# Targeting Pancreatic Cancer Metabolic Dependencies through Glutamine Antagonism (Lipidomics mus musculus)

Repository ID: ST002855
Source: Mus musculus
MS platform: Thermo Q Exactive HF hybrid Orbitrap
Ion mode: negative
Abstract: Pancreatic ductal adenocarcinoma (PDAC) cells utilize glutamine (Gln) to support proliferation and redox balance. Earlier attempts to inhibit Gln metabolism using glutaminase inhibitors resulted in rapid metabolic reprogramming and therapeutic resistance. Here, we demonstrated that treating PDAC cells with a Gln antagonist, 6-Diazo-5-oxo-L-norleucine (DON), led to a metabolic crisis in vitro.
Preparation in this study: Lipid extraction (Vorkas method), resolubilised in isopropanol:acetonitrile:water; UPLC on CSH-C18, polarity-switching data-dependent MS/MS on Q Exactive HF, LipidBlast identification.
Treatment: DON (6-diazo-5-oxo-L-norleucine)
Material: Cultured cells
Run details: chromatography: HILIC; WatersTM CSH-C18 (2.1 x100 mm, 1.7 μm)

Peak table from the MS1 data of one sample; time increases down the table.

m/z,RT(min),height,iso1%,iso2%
373.0102,2.00,3.7e4,11,-
381.1131,2.00,2.7e4,21,-
421.2992,2.00,2.1e4,-,-
485.0687,2.00,1.0e4,-,-
469.8537,2.00,9.7e3,-,-
533.2880,2.00,9.2e3,-,-
525.8434,2.00,8.1e3,-,-
381.0092,2.00,6.7e3,-,-
428.2759,2.02,6.7e4,29,-
425.3017,2.02,5.6e4,23,-
455.3124,2.02,4.4e4,31,-
553.8745,2.02,2.5e4,-,-
539.8592,2.02,2.5e4,-,-
491.3589,2.02,2.1e4,-,-
550.2431,2.02,2.1e4,24,-
401.2572,2.02,2.0e4,-,-
441.2966,2.02,2.0e4,-,-
698.9114,2.02,1.9e4,-,-
376.2256,2.02,1.9e4,-,-
463.3278,2.02,1.7e4,-,-
785.6411,2.02,1.4e4,-,-
476.3488,2.02,1.1e4,-,-
460.2832,2.02,1.1e4,-,-
460.2738,2.02,1.1e4,-,-
393.2853,2.02,1.1e4,-,-
371.0656,2.02,8.7e3,-,-
436.0224,2.02,7.5e3,-,-
536.2274,2.02,7.3e3,-,-
396.9717,2.02,6.0e3,-,-
438.3221,2.05,6.6e4,37,-
452.3376,2.05,3.6e4,33,-
626.4791,2.05,2.9e4,-,-
424.3064,2.05,2.7e4,30,49
757.6103,2.05,2.7e4,32,-
771.6258,2.05,2.6e4,56,-
640.4948,2.05,2.3e4,-,-
627.4821,2.05,2.2e4,-,-
437.0792,2.05,2.0e4,-,-
482.3480,2.05,1.8e4,-,-
564.2587,2.05,1.7e4,-,-
